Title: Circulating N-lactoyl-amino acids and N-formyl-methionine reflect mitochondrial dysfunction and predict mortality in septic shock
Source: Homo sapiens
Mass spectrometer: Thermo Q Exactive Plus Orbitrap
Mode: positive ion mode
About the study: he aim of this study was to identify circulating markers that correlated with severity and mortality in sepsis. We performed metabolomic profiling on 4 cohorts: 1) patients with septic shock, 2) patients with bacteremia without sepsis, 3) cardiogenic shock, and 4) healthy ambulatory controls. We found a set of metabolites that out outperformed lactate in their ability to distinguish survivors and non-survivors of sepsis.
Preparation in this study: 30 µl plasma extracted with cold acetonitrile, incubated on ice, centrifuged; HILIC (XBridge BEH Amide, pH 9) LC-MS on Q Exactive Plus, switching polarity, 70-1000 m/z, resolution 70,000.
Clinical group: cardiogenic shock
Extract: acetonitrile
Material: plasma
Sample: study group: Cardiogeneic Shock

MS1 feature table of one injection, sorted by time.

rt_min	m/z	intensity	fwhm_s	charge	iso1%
3.22	79.713	1.1e5	5	-	-
3.22	72.319	8.6e4	13	-	-
3.24	248.164	7.4e5	6	-	-
3.24	663.895	1.9e5	8	-	-
3.24	84.549	8.4e4	10	-	-
3.26	77.156	4.9e5	14	-	-
3.26	489.937	4.8e5	9	-	-
3.26	114.734	4.2e5	7	-	-
3.26	674.886	4.0e5	13	-	-
3.26	82.048	3.0e5	6	-	-
3.26	258.108	3.0e5	10	-	-
3.26	463.618	2.8e5	6	-	-
3.26	742.436	2.8e5	8	2	57
3.26	764.449	2.7e5	8	2	74
3.26	469.962	2.7e5	15	-	-
3.26	99.043	2.5e5	9	-	-
3.26	472.618	2.3e5	6	-	-
3.26	786.463	2.2e5	7	-	-
3.26	100.076	1.9e5	13	-	-
3.26	307.065	1.7e5	5	-	-
3.26	77.268	1.1e5	8	-	-
3.26	71.048	9.2e4	8	-	-
3.28	172.119	1.0e6	10	-	-
3.28	371.167	5.3e5	8	1	23
3.28	79.602	4.3e5	7	-	-
3.28	477.958	4.1e5	16	3	82
3.28	113.404	3.7e5	9	-	-
3.28	86.071	3.4e5	6	-	-
3.28	302.196	3.3e5	10	-	-
3.28	77.212	3.0e5	14	-	-
3.28	79.658	2.9e5	10	-	-
3.28	697.400	2.7e5	14	-	-
3.28	720.424	2.5e5	5	-	-
3.28	82.104	2.3e5	10	-	-
3.28	741.426	2.1e5	16	-	-
3.28	84.494	2.0e5	6	-	-
3.28	501.639	1.4e5	8	-	-
3.28	79.713	1.3e5	9	-	-
3.28	597.856	1.3e5	22	-	-
3.28	457.942	1.1e5	9	-	-
3.28	279.159	1.1e5	9	-	-
3.30	226.082	7.8e5	12	-	-
3.30	112.050	6.3e5	12	-	-
3.30	507.309	4.3e5	12	3	61
3.30	113.405	4.1e5	11	-	-
3.30	114.733	4.0e5	9	-	-
3.30	279.131	4.0e5	8	-	-
3.30	536.661	2.7e5	9	3	78
3.30	155.093	2.0e5	10	-	-
3.30	84.550	1.6e5	8	-	-
3.30	830.489	1.5e5	8	-	-
3.32	718.912	4.0e5	14	2	60
3.32	492.634	3.3e5	12	3	82
3.32	82.048	2.9e5	5	-	-
3.32	521.985	2.8e5	9	3	106
3.32	762.938	2.7e5	9	2	49
3.32	551.671	1.4e5	13	-	-
3.32	86.995	1.3e5	8	-	-
3.32	77.211	1.1e5	16	-	-
3.32	82.102	1.1e5	9	-	-
3.32	741.929	8.2e4	9	-	-
3.32	82.159	8.0e4	13	-	-
3.32	89.441	7.4e4	9	-	-
3.33	330.227	7.0e5	11	1	21
3.33	285.083	3.2e5	8	-	-
3.33	153.041	2.0e5	8	-	-
3.33	425.189	1.6e5	5	-	-
3.33	86.940	1.4e5	7	-	-
3.33	475.171	1.2e5	8	-	-
3.33	541.328	1.1e5	6	-	-
3.33	501.970	1.1e5	6	-	-
3.33	784.951	1.0e5	7	2	131
3.33	555.668	9.8e4	8	-	-
3.33	84.605	6.7e4	6	-	-
3.33	91.832	6.3e4	11	-	-
3.35	114.081	6.2e5	11	-	-
3.35	284.185	4.2e5	17	-	-
3.35	849.516	3.7e5	16	-	-
3.35	572.690	3.6e5	19	-	-
3.35	313.134	2.5e5	10	-	-
3.35	285.123	2.3e5	21	-	-
3.35	850.018	1.8e5	12	-	-
3.35	566.345	1.4e5	8	-	-
3.35	510.633	1.1e5	7	-	-
3.35	287.139	7.8e4	8	-	-
3.37	122.096	2.4e5	6	-	-
3.37	96.044	1.5e5	8	-	-
3.39	142.086	1.3e5	10	-	-
3.39	220.137	1.0e5	6	-	-
3.39	230.140	5.8e4	41	-	-
3.41	601.038	1.1e6	20	3	89
3.41	848.513	7.3e5	17	2	87
3.41	180.088	6.1e5	8	-	-
3.41	272.186	3.7e5	12	1	14
3.41	124.087	3.1e5	104	-	-
3.41	181.061	2.5e5	10	-	-
3.41	573.024	1.7e5	8	-	-
3.41	79.602	1.2e5	7	-	-
3.41	74.710	1.2e5	6	-	-
3.41	479.229	1.1e5	10	-	-
3.41	175.054	8.3e4	6	-	-
3.41	828.506	6.7e4	11	-	-
3.41	463.284	6.4e4	11	-	-
3.41	89.386	6.4e4	9	-	-
3.41	566.681	5.9e4	5	-	-
3.41	174.113	5.9e4	15	-	-
3.41	614.703	5.9e4	7	-	-
3.43	870.526	4.1e5	21	2	96
3.43	114.063	3.8e5	6	-	-
3.43	229.082	3.2e5	9	-	-
3.43	115.039	1.8e5	6	-	-
3.43	133.050	1.8e5	7	-	-
3.43	211.071	1.6e5	7	-	-
3.43	157.061	1.4e5	7	-	-
3.43	114.128	1.3e5	7	-	-
3.43	156.077	1.3e5	7	-	-
3.43	116.053	9.7e4	6	-	-
3.43	138.074	8.5e4	31	-	-
3.43	299.237	7.3e4	7	-	-
3.43	212.074	6.7e4	7	-	-
3.43	556.004	5.9e4	11	-	-
3.43	210.134	4.9e4	6	-	-
3.46	160.133	2.8e5	9	-	-
3.46	97.028	1.2e5	7	-	-
3.46	152.057	1.1e5	7	-	-
3.46	585.270	9.7e4	9	-	-
3.46	201.087	9.5e4	6	-	-
3.46	156.138	7.4e4	5	-	-
3.46	159.051	7.4e4	6	-	-
3.46	570.343	7.3e4	14	-	-
3.48	615.713	6.4e5	18	3	99
3.48	139.050	5.8e5	9	1	8
3.48	125.164	4.7e5	4	-	-
3.48	630.389	4.3e5	17	3	81
3.48	892.540	3.0e5	16	2	78
3.48	645.064	2.5e5	18	3	98
3.48	179.147	1.7e5	4	-	-
3.48	122.024	1.5e5	9	-	-
3.48	140.034	8.9e4	7	-	-
3.48	510.319	7.6e4	14	-	-
3.48	188.092	6.0e4	11	-	-
3.48	119.126	5.7e4	18	-	-
3.48	259.093	5.1e4	5	-	-
3.48	599.694	5.1e4	10	-	-
3.50	914.553	1.7e5	18	2	102
3.50	936.566	9.5e4	21	2	92
3.50	318.228	8.9e4	10	-	-
3.50	121.040	7.1e4	11	-	-
3.52	120.011	1.1e5	28	-	-
3.52	361.274	1.0e5	9	-	-
3.52	404.301	9.8e4	7	-	-
3.52	266.175	8.3e4	6	-	-
3.52	660.408	7.6e4	18	3	61
3.52	206.102	7.5e4	7	-	-
3.52	130.159	7.1e4	38	-	-
3.52	177.055	6.8e4	9	-	-
3.52	111.092	6.2e4	39	-	-
3.54	603.293	4.9e5	6	1	33
3.54	621.304	2.9e5	6	1	37
3.54	111.055	1.7e5	58	-	-
3.54	79.228	1.6e5	11	-	-
3.54	416.191	1.2e5	21	-	-
3.54	893.543	1.1e5	20	-	-
3.54	638.330	1.1e5	6	-	-
3.54	377.146	6.3e4	5	-	-
3.54	200.092	5.4e4	7	-	-
3.54	207.050	4.8e4	5	-	-
3.56	150.113	8.9e5	7	-	-
3.56	298.115	7.1e5	9	1	10
3.56	126.066	7.1e5	7	-	-
3.56	163.042	6.3e5	9	-	-
3.56	258.170	4.2e5	11	1	16
3.56	154.072	2.2e5	10	-	-
3.56	631.057	1.9e5	20	-	-
3.56	133.032	1.4e5	10	-	-
3.56	102.128	1.1e5	9	-	-
3.56	133.072	9.2e4	7	-	-
3.56	597.303	8.5e4	5	-	-
3.56	418.554	7.8e4	14	-	-
3.56	285.027	5.5e4	6	-	-
3.56	894.045	4.8e4	14	-	-
3.58	244.093	1.8e5	9	-	-
3.58	79.006	1.6e5	12	-	-
3.58	79.450	1.4e5	12	-	-
3.58	589.302	1.2e5	7	1	36
3.58	673.076	1.0e5	6	-	-
3.58	315.134	8.0e4	32	-	-
3.58	366.140	7.5e4	7	-	-
3.58	364.552	5.2e4	10	-	-
3.60	112.051	6.2e5	7	-	-
3.60	182.067	3.7e5	9	-	-
3.60	303.170	1.7e5	11	-	-
3.60	192.069	1.4e5	15	-	-
3.60	169.134	1.4e5	6	-	-
3.60	197.129	6.5e4	7	-	-
3.60	150.059	5.5e4	9	-	-
3.62	432.311	1.0e6	6	1	30
3.62	458.348	4.8e5	4	-	-
3.62	91.054	4.2e5	10	-	-
3.62	509.335	2.9e5	5	-	-
